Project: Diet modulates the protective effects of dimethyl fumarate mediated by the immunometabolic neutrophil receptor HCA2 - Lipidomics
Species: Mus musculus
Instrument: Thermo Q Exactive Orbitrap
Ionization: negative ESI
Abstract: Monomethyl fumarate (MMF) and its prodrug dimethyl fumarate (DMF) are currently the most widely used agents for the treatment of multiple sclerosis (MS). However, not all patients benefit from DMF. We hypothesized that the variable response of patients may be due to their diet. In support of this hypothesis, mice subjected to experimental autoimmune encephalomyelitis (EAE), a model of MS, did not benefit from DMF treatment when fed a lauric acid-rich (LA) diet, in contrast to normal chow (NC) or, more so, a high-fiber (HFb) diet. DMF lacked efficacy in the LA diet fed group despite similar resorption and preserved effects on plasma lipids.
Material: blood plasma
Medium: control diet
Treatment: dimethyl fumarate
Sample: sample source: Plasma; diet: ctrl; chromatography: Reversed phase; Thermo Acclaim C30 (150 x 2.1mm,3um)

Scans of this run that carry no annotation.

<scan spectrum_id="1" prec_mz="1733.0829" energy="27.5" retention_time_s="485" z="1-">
<productMz>119.4838 143.7974 145.7267 168.0211 241.0115 281.2483 303.2346 364.9166 587.8666 595.2477 883.5394 884.5405</productMz>
<RelativeIntensity>19 19 18 20 30 33 45 30 32 34 100 61</RelativeIntensity>
</scan>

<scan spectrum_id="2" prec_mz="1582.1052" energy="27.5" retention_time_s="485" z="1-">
<productMz>175.2347 255.2334 277.2179 279.2333 279.7202 334.3233 531.9629 550.1622 740.5280 1435.4252 1494.4567</productMz>
<RelativeIntensity>17 29 53 100 18 19 21 21 37 29 28</RelativeIntensity>
</scan>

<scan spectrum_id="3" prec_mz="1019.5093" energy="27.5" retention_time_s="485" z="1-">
<productMz>91.9724 91.9788 241.0149 281.2486 303.2328 313.7257 883.5344</productMz>
<RelativeIntensity>68 52 35 52 59 22 100</RelativeIntensity>
</scan>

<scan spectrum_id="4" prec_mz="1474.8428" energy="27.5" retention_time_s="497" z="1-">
<productMz>109.0375 116.0363 158.0474 231.9298 274.0795 297.3104 306.0839 502.2554 503.1381 959.8284 1121.3781 1474.8344</productMz>
<RelativeIntensity>19 17 26 19 21 19 100 20 20 22 20 79</RelativeIntensity>
</scan>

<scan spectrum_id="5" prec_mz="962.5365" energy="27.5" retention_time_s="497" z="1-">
<productMz>91.9763 112.9871 121.0296 451.8944 474.9103 858.4983</productMz>
<RelativeIntensity>50 100 10 13 11 12</RelativeIntensity>
</scan>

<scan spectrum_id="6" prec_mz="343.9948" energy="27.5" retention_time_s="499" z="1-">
<productMz>59.0847 91.9729 99.1045 244.7602 256.0148 300.0039 343.9929</productMz>
<RelativeIntensity>24 50 27 29 30 100 43</RelativeIntensity>
</scan>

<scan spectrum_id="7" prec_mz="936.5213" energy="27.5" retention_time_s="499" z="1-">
<productMz>91.9760 107.9146 112.9872 136.0817 139.1018 196.2271 196.2439 210.1601 509.7709 752.9787 882.6122</productMz>
<RelativeIntensity>38 7 100 7 7 8 7 7 8 9 9</RelativeIntensity>
</scan>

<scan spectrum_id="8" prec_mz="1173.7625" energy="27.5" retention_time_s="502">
<productMz>81.0747 91.9737 147.9178 234.0040 245.9045 257.1553 323.9571 349.3299 359.6945 459.2392 460.1627 867.6319 1173.7653</productMz>
<RelativeIntensity>5 19 5 5 4 13 5 5 6 5 6 7 100</RelativeIntensity>
</scan>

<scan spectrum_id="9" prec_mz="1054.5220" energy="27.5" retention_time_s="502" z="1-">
<productMz>91.9763 112.9872 140.0188 175.1041 313.0112 347.1267 374.1738</productMz>
<RelativeIntensity>58 100 11 10 12 12 12</RelativeIntensity>
</scan>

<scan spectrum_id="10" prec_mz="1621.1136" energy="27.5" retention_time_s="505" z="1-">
<productMz>112.9871 126.9946 219.4711 267.2348 279.2331 303.4557 687.5482</productMz>
<RelativeIntensity>84 10 14 17 18 16 100</RelativeIntensity>
</scan>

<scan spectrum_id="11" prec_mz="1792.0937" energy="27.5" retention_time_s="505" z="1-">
<productMz>152.9249 186.5491 261.1572 304.5252 677.8695 754.5344 863.0783 1291.9833</productMz>
<RelativeIntensity>62 60 70 76 100 89 96 100</RelativeIntensity>
</scan>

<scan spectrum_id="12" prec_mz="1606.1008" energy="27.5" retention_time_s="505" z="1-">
<productMz>120.3771 131.1557 137.4384 140.8680 149.6283 185.5259 255.2335 277.2159 410.2132 814.7463 933.5323 989.0025 1223.3251 1277.8843</productMz>
<RelativeIntensity>23 25 25 28 30 32 69 100 38 48 48 52 54 52</RelativeIntensity>
</scan>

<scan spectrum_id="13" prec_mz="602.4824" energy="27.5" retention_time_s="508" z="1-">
<productMz>62.9713 66.9453 91.9749 236.2820 297.1167 432.9060 443.4627 531.6005 567.6328 602.4831</productMz>
<RelativeIntensity>5 6 12 4 4 5 4 4 5 100</RelativeIntensity>
</scan>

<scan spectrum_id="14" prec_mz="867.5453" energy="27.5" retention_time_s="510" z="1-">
<productMz>61.9883 73.9642 75.0666 91.9756 114.8384 595.5660 702.5396 764.4652 788.2726</productMz>
<RelativeIntensity>100 7 9 38 9 10 10 11 10</RelativeIntensity>
</scan>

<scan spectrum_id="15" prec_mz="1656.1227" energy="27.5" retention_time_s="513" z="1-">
<productMz>168.0438 224.0704 229.1965 255.2333 256.2374 283.2435 284.2468 327.2334 328.2362 480.3103 481.3171 790.5396 791.5426 1634.8024</productMz>
<RelativeIntensity>7 5 6 74 14 45 13 100 28 23 4 39 36 4</RelativeIntensity>
</scan>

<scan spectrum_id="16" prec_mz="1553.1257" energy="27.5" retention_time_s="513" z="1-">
<productMz>168.0440 255.2336 327.2321 687.5457 790.5418</productMz>
<RelativeIntensity>8 4 5 100 4</RelativeIntensity>
</scan>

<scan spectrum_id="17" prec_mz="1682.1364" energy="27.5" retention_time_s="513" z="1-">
<productMz>224.0696 229.1982 255.2337 281.2487 283.2435 327.2331 474.0290 480.3109 506.3242 653.4913 790.5363 816.5544 925.8958 1428.6300</productMz>
<RelativeIntensity>5 6 38 41 46 100 6 6 8 6 24 25 6 7</RelativeIntensity>
</scan>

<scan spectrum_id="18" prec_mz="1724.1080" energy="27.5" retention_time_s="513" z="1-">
<productMz>147.8089 250.6112 289.3546 327.2335 694.3134 1116.2612 1545.6840 1719.7826</productMz>
<RelativeIntensity>26 35 36 100 48 51 60 57</RelativeIntensity>
</scan>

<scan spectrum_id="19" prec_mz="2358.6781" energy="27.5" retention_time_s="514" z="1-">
<productMz>168.0437 255.2323 283.2430 327.2324 425.3886 426.1460 677.3473 687.5462 688.5524 790.5389 914.9614 1183.4844 1283.3990 1354.2422</productMz>
<RelativeIntensity>9 3 4 9 3 3 4 100 16 9 4 5 4 4</RelativeIntensity>
</scan>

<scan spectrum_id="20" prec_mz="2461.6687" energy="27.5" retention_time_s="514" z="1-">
<productMz>172.7539 232.6653 255.2334 277.4360 283.2451 327.2336 350.5616 397.2823 480.3123 641.5165 790.5433 791.5399 1313.8976 1506.4425</productMz>
<RelativeIntensity>8 8 76 9 43 100 10 10 21 12 73 17 13 13</RelativeIntensity>
</scan>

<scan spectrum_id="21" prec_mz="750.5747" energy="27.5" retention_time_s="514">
<productMz>78.9594 91.9711 91.9775 168.0443 170.0486 227.2024 227.2248 255.2059 255.2334 255.2607 452.2788 688.5480 689.5497 690.5571</productMz>
<RelativeIntensity>4 4 15 13 3 61 3 3 100 2 6 4 6 40</RelativeIntensity>
</scan>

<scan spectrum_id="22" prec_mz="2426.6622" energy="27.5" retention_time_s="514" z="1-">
<productMz>191.0499 217.7450 295.3807 531.8929 687.5525 1200.9481 1220.9250 1501.3458</productMz>
<RelativeIntensity>17 20 19 23 100 27 29 31</RelativeIntensity>
</scan>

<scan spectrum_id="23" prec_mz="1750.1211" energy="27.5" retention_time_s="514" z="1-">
<productMz>149.3328 149.9759 194.4771 206.2499 206.3052 320.7712 322.4135 331.5747 352.3257 354.5656 363.0194 401.7277 413.0961 889.3257</productMz>
<RelativeIntensity>50 49 62 62 62 61 74 67 82 74 78 77 79 100</RelativeIntensity>
</scan>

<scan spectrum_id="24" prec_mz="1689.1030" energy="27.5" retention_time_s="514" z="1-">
<productMz>116.0982 162.8191 173.4886 178.8410 181.9160 228.3671 248.5038 398.9404 453.8240 474.7973 536.0836 687.5440 1315.1649</productMz>
<RelativeIntensity>44 56 60 54 60 63 66 75 80 88 96 100 98</RelativeIntensity>
</scan>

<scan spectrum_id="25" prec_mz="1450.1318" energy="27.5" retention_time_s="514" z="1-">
<productMz>168.0441 199.8434 267.1132 398.4529 410.2383 617.9094 637.0137 687.5455 993.3108 1170.6233</productMz>
<RelativeIntensity>7 4 4 5 4 5 4 100 5 4</RelativeIntensity>
</scan>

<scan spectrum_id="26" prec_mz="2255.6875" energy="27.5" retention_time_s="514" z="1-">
<productMz>158.1484 687.5446 688.5479 816.8958 1061.9399 1405.7596</productMz>
<RelativeIntensity>5 100 21 10 10 11</RelativeIntensity>
</scan>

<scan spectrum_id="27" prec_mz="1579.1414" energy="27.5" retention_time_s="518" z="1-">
<productMz>168.0442 327.2318 329.1650 434.1871 687.5468 1100.7692</productMz>
<RelativeIntensity>12 6 6 6 100 7</RelativeIntensity>
</scan>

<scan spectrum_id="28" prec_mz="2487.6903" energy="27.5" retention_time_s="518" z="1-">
<productMz>192.8393 281.2466 327.2321 501.5908 722.6142</productMz>
<RelativeIntensity>34 45 100 47 73</RelativeIntensity>
</scan>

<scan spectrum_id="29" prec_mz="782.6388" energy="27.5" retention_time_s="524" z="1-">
<productMz>78.9594 168.0441 722.6172</productMz>
<RelativeIntensity>16 49 100</RelativeIntensity>
</scan>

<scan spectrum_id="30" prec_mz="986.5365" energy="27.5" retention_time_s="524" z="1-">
<productMz>91.9708 91.9772 112.9871 135.0453 137.0054 142.9973 177.1071 180.9740 197.2011 289.8920 355.3464 586.8847 961.6377</productMz>
<RelativeIntensity>9 32 100 5 4 4 5 9 5 5 5 5 5</RelativeIntensity>
</scan>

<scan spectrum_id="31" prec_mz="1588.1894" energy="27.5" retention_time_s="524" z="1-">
<productMz>146.0783 168.0449 211.7321 237.7803 303.7704 327.2339 392.4435 505.4015 604.1793 604.2949 706.3577 722.6173 1171.7786 1208.2091</productMz>
<RelativeIntensity>5 13 5 6 6 10 7 9 8 8 8 100 9 9</RelativeIntensity>
</scan>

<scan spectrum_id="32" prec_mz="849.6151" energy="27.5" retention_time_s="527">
<productMz>78.9597 91.9718 91.9779 101.9675 112.9526 168.0437 789.5936</productMz>
<RelativeIntensity>21 31 44 15 13 73 100</RelativeIntensity>
</scan>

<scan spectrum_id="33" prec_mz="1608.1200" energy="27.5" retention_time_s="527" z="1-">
<productMz>168.0439 224.0701 255.2334 259.2435 303.2332 480.3099 766.5400</productMz>
<RelativeIntensity>2 2 36 6 100 10 36</RelativeIntensity>
</scan>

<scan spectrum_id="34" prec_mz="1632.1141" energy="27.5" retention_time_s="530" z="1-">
<productMz>190.3651 255.2345 259.3019 283.2430 303.2327 304.2368 309.7863 319.6017 327.2344 351.4492 378.1102 461.5894 480.3089 653.9799</productMz>
<RelativeIntensity>15 90 17 25 100 39 19 20 80 20 18 19 25 20</RelativeIntensity>
</scan>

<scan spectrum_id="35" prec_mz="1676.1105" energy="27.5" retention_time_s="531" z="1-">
<productMz>155.6586 255.2328 280.5957 297.4248 303.2333 304.2375 324.0813 332.5395 341.0623 348.3586 353.6412 369.8579 767.5505 1404.3444</productMz>
<RelativeIntensity>18 48 25 30 100 32 28 28 27 27 33 30 42 41</RelativeIntensity>
</scan>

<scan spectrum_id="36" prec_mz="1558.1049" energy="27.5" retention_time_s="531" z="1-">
<productMz>207.9952 253.2176 254.2204 255.2336 303.2328 304.2383 380.4996 480.3099 716.5324 766.5500 767.5433 768.9047 837.6769 854.4131</productMz>
<RelativeIntensity>16 72 16 100 91 21 16 24 30 23 27 24 18 19</RelativeIntensity>
</scan>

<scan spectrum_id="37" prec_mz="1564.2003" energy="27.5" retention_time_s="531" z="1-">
<productMz>168.0442 199.5474 236.8928 271.8073 292.7852 372.9298 423.8855 428.3929 472.7831 526.2571 722.6171 723.6194 775.0204 783.5387</productMz>
<RelativeIntensity>14 10 13 11 14 17 14 14 14 14 100 93 16 15</RelativeIntensity>
</scan>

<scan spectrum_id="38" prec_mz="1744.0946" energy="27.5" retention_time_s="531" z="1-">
<productMz>155.9375 170.4608 221.8215 230.2765 258.3106 667.2672 887.2278 891.7867 1110.6562</productMz>
<RelativeIntensity>48 49 58 55 64 100 89 79 93</RelativeIntensity>
</scan>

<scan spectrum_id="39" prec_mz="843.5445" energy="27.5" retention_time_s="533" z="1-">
<productMz>61.9882 83.0375 83.9784 91.9725 91.9775 254.7495 301.9005 303.2368 304.2383 433.4064 517.8165 562.1109</productMz>
<RelativeIntensity>100 7 8 11 17 8 7 15 18 9 8 9</RelativeIntensity>
</scan>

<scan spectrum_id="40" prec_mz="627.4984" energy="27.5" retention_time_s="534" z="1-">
<productMz>91.9767 184.8901 599.2374 627.5002</productMz>
<RelativeIntensity>44 10 10 100</RelativeIntensity>
</scan>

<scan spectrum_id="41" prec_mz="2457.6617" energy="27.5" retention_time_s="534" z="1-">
<productMz>204.7373 215.5849 249.6179 255.2350 266.1504 303.2323 353.9441 481.9570 766.5358 1747.5092 2276.1108 2293.4084</productMz>
<RelativeIntensity>18 17 20 52 18 100 23 24 66 31 31 32</RelativeIntensity>
</scan>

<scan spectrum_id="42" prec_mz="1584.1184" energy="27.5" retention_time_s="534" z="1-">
<productMz>253.2187 255.2339 279.2319 281.2491 282.7650 288.3624 303.2333 317.0962 323.5525 335.0139 544.5634 556.3657 742.5424 766.5462</productMz>
<RelativeIntensity>43 43 14 100 13 15 97 16 14 17 15 17 44 36</RelativeIntensity>
</scan>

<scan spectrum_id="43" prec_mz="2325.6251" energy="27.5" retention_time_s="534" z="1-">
<productMz>195.2570 255.2333 282.9453 283.2429 327.2324 379.3695 439.6107 719.9008 762.5196 888.4681 2049.2488</productMz>
<RelativeIntensity>19 85 24 27 100 25 25 25 28 30 36</RelativeIntensity>
</scan>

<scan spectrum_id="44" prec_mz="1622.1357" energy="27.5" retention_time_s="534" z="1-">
<productMz>126.5270 146.1573 151.5871 156.7280 160.7916 255.2333 257.5873 258.8295 303.2342 304.2378 325.8497 465.5260 669.7114 766.5421</productMz>
<RelativeIntensity>11 12 12 13 13 50 17 17 100 23 22 23 21 34</RelativeIntensity>
</scan>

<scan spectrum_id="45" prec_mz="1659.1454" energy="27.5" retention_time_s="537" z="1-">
<productMz>156.2234 172.9491 174.1123 220.6817 226.7463 259.2431 281.2487 303.2328 313.0466 329.2498 792.5615</productMz>
<RelativeIntensity>7 7 6 7 8 8 46 100 8 18 37</RelativeIntensity>
</scan>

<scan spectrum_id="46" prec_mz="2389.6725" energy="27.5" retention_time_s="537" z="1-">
<productMz>224.0699 255.2334 259.2431 303.2332 304.2338 462.2996 480.3096 766.5403 767.5428 1074.6012 1290.8441 1323.4261</productMz>
<RelativeIntensity>3 38 5 100 8 2 10 45 10 2 2 2</RelativeIntensity>
</scan>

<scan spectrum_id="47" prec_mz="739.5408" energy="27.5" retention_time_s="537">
<productMz>91.9732 152.9976 241.2182 287.2532 287.2865 287.3198 325.2871 377.2110 469.2579 739.5403</productMz>
<RelativeIntensity>4 6 35 2 100 3 2 2 4 12</RelativeIntensity>
</scan>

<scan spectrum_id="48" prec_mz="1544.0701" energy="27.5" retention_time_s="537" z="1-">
<productMz>126.3215 128.7382 171.2552 255.2328 283.2433 327.2336 379.9952 384.1022 445.5599 533.7018 538.5881 904.2394 948.3590 1144.8422</productMz>
<RelativeIntensity>21 22 22 94 40 100 26 25 23 23 31 23 28 27</RelativeIntensity>
</scan>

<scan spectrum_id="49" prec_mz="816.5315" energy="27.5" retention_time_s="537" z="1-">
<productMz>59.0133 91.9716 91.9777 105.9931 255.2339 259.2426 281.2479 303.2332 417.2029 480.3105</productMz>
<RelativeIntensity>5 10 19 5 36 5 11 100 6 8</RelativeIntensity>
</scan>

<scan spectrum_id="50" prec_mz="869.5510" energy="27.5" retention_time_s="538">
<productMz>61.9882 87.0095 91.9764 160.9962 191.1546 241.0106 303.2323 403.2621 510.1750 559.6031 673.8051 818.0092 848.5025 869.5508</productMz>
<RelativeIntensity>55 21 100 21 20 33 78 41 22 23 21 22 22 50</RelativeIntensity>
</scan>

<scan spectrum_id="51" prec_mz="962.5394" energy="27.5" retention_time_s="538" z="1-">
<productMz>72.0284 91.9742 112.9872 191.1176 278.7977 585.0264 863.9174</productMz>
<RelativeIntensity>11 55 100 11 12 13 13</RelativeIntensity>
</scan>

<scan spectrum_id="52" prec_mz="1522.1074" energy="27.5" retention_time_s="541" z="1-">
<productMz>117.8326 126.5655 137.2722 157.8189 241.2179 288.2923 358.5888 377.2112 740.5470</productMz>
<RelativeIntensity>6 6 7 7 35 100 8 8 44</RelativeIntensity>
</scan>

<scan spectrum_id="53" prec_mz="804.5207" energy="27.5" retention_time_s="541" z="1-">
<productMz>168.0446 229.1962 255.2335 256.2368 257.2396 279.2332 280.2366 281.2397 282.2516 283.2428 327.2333 481.3156 494.2890 744.5483</productMz>
<RelativeIntensity>5 4 41 35 14 95 100 39 5 18 29 4 6 13</RelativeIntensity>
</scan>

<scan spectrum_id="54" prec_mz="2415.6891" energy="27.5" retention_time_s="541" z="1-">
<productMz>173.9278 183.9535 225.0313 255.2332 281.2502 303.2335 304.2357 766.5445 792.5643 1404.9635</productMz>
<RelativeIntensity>5 7 6 28 16 100 8 35 19 14</RelativeIntensity>
</scan>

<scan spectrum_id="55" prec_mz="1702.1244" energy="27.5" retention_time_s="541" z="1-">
<productMz>123.3259 154.0193 166.8638 272.2589 303.2339 371.6117 553.0337 598.4320 770.2371 838.2902 848.0309 1480.8977 1578.1154</productMz>
<RelativeIntensity>41 48 53 57 64 58 81 70 78 78 73 100 82</RelativeIntensity>
</scan>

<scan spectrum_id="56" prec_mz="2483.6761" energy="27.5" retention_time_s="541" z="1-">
<productMz>182.1128 242.3916 501.2642 541.3106 1211.2864</productMz>
<RelativeIntensity>65 68 90 81 100</RelativeIntensity>
</scan>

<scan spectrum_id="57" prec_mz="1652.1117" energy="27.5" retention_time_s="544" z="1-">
<productMz>151.2862 455.4456 1039.4897 1120.5304 1393.3893</productMz>
<RelativeIntensity>43 71 94 100 89</RelativeIntensity>
</scan>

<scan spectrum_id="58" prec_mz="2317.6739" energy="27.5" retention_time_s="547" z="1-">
<productMz>255.2333 279.2332 280.2366 480.3102 742.5406 743.5430</productMz>
<RelativeIntensity>32 100 7 6 48 9</RelativeIntensity>
</scan>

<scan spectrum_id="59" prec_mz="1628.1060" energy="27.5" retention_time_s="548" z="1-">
<productMz>112.9872 129.2371 194.9546 203.7003 210.1019 255.2339 279.2329 361.0099 441.6335 742.5403</productMz>
<RelativeIntensity>100 5 7 9 7 17 51 10 9 26</RelativeIntensity>
</scan>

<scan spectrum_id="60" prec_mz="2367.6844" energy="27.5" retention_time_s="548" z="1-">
<productMz>212.0528 255.2334 279.2330 280.2356 281.2488 303.2337 308.9270 384.7944 443.6390 521.2797 559.8098 742.5472 743.5535 792.5587</productMz>
<RelativeIntensity>5 21 100 8 16 38 6 5 6 7 7 37 7 20</RelativeIntensity>
</scan>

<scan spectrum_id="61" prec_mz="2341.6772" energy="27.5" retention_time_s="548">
<productMz>178.0126 226.9557 227.6027 255.2331 279.2334 284.8058 303.2328 351.3258 742.5375 1181.1814</productMz>
<RelativeIntensity>12 12 12 46 100 13 42 16 50 25</RelativeIntensity>
</scan>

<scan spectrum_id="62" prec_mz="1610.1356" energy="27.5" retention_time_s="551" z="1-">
<productMz>255.2329 279.2335 279.3303 281.2483 303.2334 310.8515 385.1752 388.1825 418.0706 506.3171 742.5383 770.3852 792.5540 1597.1978</productMz>
<RelativeIntensity>29 100 6 26 71 7 7 7 7 8 20 9 26 9</RelativeIntensity>
</scan>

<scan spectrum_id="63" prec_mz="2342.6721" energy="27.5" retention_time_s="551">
<productMz>219.8832 255.2329 279.2339 303.2331 445.9894 521.1223 742.5399 766.5356 1599.3126</productMz>
<RelativeIntensity>9 50 100 35 10 10 43 22 15</RelativeIntensity>
</scan>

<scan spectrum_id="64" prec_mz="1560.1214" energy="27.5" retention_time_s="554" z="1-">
<productMz>255.2334 279.2332 480.3109 742.5409</productMz>
<RelativeIntensity>32 100 7 35</RelativeIntensity>
</scan>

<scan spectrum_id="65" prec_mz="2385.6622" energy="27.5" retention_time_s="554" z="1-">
<productMz>190.6957 255.2336 279.2328 343.5849 433.6379 575.8185 644.7022 742.5510 773.8526 781.9104 797.3406 1305.6279</productMz>
<RelativeIntensity>19 34 100 21 25 28 31 28 25 32 26 32</RelativeIntensity>
</scan>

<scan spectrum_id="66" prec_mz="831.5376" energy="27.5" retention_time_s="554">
<productMz>78.9596 91.9727 91.9784 168.0455 279.2332 280.2368 281.2422 282.2514 283.2512 284.2491 327.2347 328.2379 509.3343 771.5665</productMz>
<RelativeIntensity>5 8 8 5 74 100 67 45 20 15 21 21 5 11</RelativeIntensity>
</scan>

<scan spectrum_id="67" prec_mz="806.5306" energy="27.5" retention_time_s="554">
<productMz>91.9738 255.2336 256.2363 257.2402 258.2422 259.2434 279.2330 280.2365 281.2398 282.2426 283.2430 303.2334 327.2331 452.2741</productMz>
<RelativeIntensity>13 52 17 12 9 11 41 46 34 17 20 100 22 8</RelativeIntensity>
</scan>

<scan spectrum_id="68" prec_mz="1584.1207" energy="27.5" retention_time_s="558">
<productMz>128.8193 133.5964 192.8690 201.8140 255.2334 279.2327 303.2326 368.7762 486.4852 601.3713 742.5421 766.5559 809.6259 841.9701</productMz>
<RelativeIntensity>12 11 13 12 51 100 69 15 18 16 31 22 20 17</RelativeIntensity>
</scan>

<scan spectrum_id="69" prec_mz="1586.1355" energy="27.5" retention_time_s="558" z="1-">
<productMz>255.2333 279.2333 281.2490 480.3110 506.3273 742.5404 768.5547</productMz>
<RelativeIntensity>15 100 20 3 3 16 16</RelativeIntensity>
</scan>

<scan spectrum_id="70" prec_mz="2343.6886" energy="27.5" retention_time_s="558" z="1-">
<productMz>255.2330 260.4993 279.2023 279.2332 280.2358 281.2488 389.8090 480.3131 570.8501 742.5427 743.5457 768.5627 769.5658 1681.9641</productMz>
<RelativeIntensity>21 2 5 100 8 15 2 4 2 31 7 16 3 3</RelativeIntensity>
</scan>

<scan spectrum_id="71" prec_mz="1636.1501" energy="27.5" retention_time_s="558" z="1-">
<productMz>118.0292 125.9233 134.8381 156.3623 186.5487 210.8904 255.2355 261.7518 279.2335 280.2376 303.2334 338.6812 836.2715 1127.2488</productMz>
<RelativeIntensity>24 30 24 34 35 36 40 40 100 52 80 48 53 61</RelativeIntensity>
</scan>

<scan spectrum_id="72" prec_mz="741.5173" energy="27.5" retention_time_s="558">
<productMz>91.9755 241.2180 242.2220 255.2337 256.2367 257.2398 288.2928 289.2954 303.2333 304.2362 305.2397 306.2420 376.9959 696.8564</productMz>
<RelativeIntensity>65 43 28 27 34 19 100 85 30 48 37 22 16 15</RelativeIntensity>
</scan>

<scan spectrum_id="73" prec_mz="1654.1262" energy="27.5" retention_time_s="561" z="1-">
<productMz>125.4507 126.8572 155.1917 168.6871 173.9119 243.5111 279.2335 384.1403 384.9493 526.8323 771.3306 779.6143 843.4902 1345.2483</productMz>
<RelativeIntensity>15 18 16 17 17 19 100 26 25 26 27 31 30 33</RelativeIntensity>
</scan>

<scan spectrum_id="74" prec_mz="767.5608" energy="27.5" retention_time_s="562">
<productMz>81.0472 91.9715 91.9777 241.2181 255.2324 288.2927 303.2342 304.2366 359.7559 384.4429 510.4908 660.8744 742.8844 767.5502</productMz>
<RelativeIntensity>3 5 10 32 6 100 14 13 3 3 3 3 3 5</RelativeIntensity>
</scan>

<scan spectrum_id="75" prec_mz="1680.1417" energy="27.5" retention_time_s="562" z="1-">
<productMz>116.3936 136.6350 139.5684 249.0129 279.2340 281.2498 299.8010 328.6850 765.2478 1000.0527</productMz>
<RelativeIntensity>25 30 37 43 100 100 52 48 55 66</RelativeIntensity>
</scan>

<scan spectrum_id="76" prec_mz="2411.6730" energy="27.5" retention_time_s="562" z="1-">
<productMz>178.9728 191.6153 193.4228 202.1734 212.7234 227.7497 279.2336 371.8680 427.5602 844.3361 1758.8866</productMz>
<RelativeIntensity>31 35 34 30 40 35 100 43 51 49 68</RelativeIntensity>
</scan>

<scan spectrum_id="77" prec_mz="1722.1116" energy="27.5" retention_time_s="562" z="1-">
<productMz>123.3623 129.3970 129.5487 130.7763 161.9504 219.3075 239.1316 312.9498 319.4439 554.8165 780.6814 914.0945 1560.5552</productMz>
<RelativeIntensity>38 39 46 46 44 51 52 63 63 63 81 78 100</RelativeIntensity>
</scan>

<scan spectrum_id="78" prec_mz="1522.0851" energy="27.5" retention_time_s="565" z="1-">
<productMz>115.3917 130.6245 175.7811 181.7388 184.7546 226.1060 255.2330 281.2488 303.2022 303.2332 304.3877 710.9728 764.5239 1512.4038</productMz>
<RelativeIntensity>11 9 10 9 9 11 12 33 16 100 10 10 14 12</RelativeIntensity>
</scan>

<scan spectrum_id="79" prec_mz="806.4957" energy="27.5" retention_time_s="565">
<productMz>81.0147 91.9731 91.9791 220.0050 255.2329 279.2331 280.2355 281.2398 283.2440 303.2330 327.2336 368.6881 390.7966 722.5081</productMz>
<RelativeIntensity>11 26 17 9 66 23 27 13 25 100 37 11 12 14</RelativeIntensity>
</scan>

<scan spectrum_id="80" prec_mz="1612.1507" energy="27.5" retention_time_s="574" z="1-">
<productMz>125.9134 204.8265 229.1778 255.2343 279.2340 305.2505 307.7815 462.3334 475.2089 529.1251 851.4796 926.7756 992.1133</productMz>
<RelativeIntensity>17 27 23 28 96 100 24 32 30 30 30 37 39</RelativeIntensity>
</scan>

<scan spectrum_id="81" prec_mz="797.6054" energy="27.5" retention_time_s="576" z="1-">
<productMz>168.0436 241.2176 288.2926 466.2950 737.5826</productMz>
<RelativeIntensity>3 35 100 4 7</RelativeIntensity>
</scan>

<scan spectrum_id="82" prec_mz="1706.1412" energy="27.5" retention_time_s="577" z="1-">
<productMz>152.9952 241.0123 263.6687 268.9835 279.3165 283.2646 303.2323 419.2571 581.3081 645.6965 885.5527 959.4348</productMz>
<RelativeIntensity>5 19 4 6 5 22 19 8 16 6 100 7</RelativeIntensity>
</scan>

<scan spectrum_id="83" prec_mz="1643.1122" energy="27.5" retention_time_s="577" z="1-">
<productMz>152.9970 241.0126 275.9065 283.2652 303.2343 344.2589 419.2574 527.3909 574.5254 575.6777 581.3066 734.6505 885.5493 886.5560</productMz>
<RelativeIntensity>11 33 10 32 33 13 19 11 11 11 25 12 100 84</RelativeIntensity>
</scan>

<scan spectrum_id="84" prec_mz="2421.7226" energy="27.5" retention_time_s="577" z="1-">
<productMz>241.0124 266.2955 283.2641 303.2330 419.2590 532.3420 581.3111 612.2053 885.5523 886.5518 1093.1063 1798.2593 2105.9541</productMz>
<RelativeIntensity>20 4 24 23 9 6 9 5 100 32 6 7 7</RelativeIntensity>
</scan>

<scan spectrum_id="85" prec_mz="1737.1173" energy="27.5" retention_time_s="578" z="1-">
<productMz>206.9979 214.7318 215.3893 241.0123 283.2642 303.2330 341.1887 407.4519 419.2562 513.6665 581.3073 602.1406 885.5527 886.5536</productMz>
<RelativeIntensity>10 10 11 27 30 25 11 12 12 11 14 12 100 52</RelativeIntensity>
</scan>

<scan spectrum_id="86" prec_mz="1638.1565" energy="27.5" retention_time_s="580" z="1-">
<productMz>152.9971 223.0016 241.0123 283.2645 297.0379 303.2333 419.2566 581.3093 599.3206 885.5518 886.5579</productMz>
<RelativeIntensity>6 5 23 24 4 27 14 12 4 100 4</RelativeIntensity>
</scan>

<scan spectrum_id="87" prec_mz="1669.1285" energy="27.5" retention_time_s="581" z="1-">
<productMz>152.9977 223.0029 241.0126 283.2643 284.2690 297.0414 303.2327 304.2378 419.2601 581.3116 582.3141 599.3241 885.5519 886.5538</productMz>
<RelativeIntensity>10 10 35 41 7 5 44 9 19 17 7 5 100 99</RelativeIntensity>
</scan>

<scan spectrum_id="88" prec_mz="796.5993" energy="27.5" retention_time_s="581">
<productMz>91.9749 168.0444 241.2179 287.2864 466.2946 736.5810</productMz>
<RelativeIntensity>4 3 32 100 5 6</RelativeIntensity>
</scan>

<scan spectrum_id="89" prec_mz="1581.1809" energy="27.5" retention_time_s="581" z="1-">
<productMz>155.0688 192.6217 226.9264 241.2181 255.2328 288.2937 305.2487 318.9203 641.4266 737.5829 768.5580</productMz>
<RelativeIntensity>5 6 9 27 24 91 100 7 9 42 25</RelativeIntensity>
</scan>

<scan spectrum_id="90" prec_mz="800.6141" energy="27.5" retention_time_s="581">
<productMz>84.9659 84.9887 91.9764 241.2178 242.2210 243.2240 288.2927 289.2966 290.2991 291.3024 439.7034 495.2097 515.0042 740.5781</productMz>
<RelativeIntensity>7 8 78 40 41 18 88 100 63 25 9 10 9 10</RelativeIntensity>
</scan>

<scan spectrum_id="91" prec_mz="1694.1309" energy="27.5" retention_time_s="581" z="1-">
<productMz>118.5112 120.6199 132.9732 141.2676 241.0125 283.2650 283.3310 284.2671 303.2333 419.2580 434.9764 581.3051 885.5540 886.5587</productMz>
<RelativeIntensity>6 7 6 8 37 58 9 13 45 20 11 15 100 100</RelativeIntensity>
</scan>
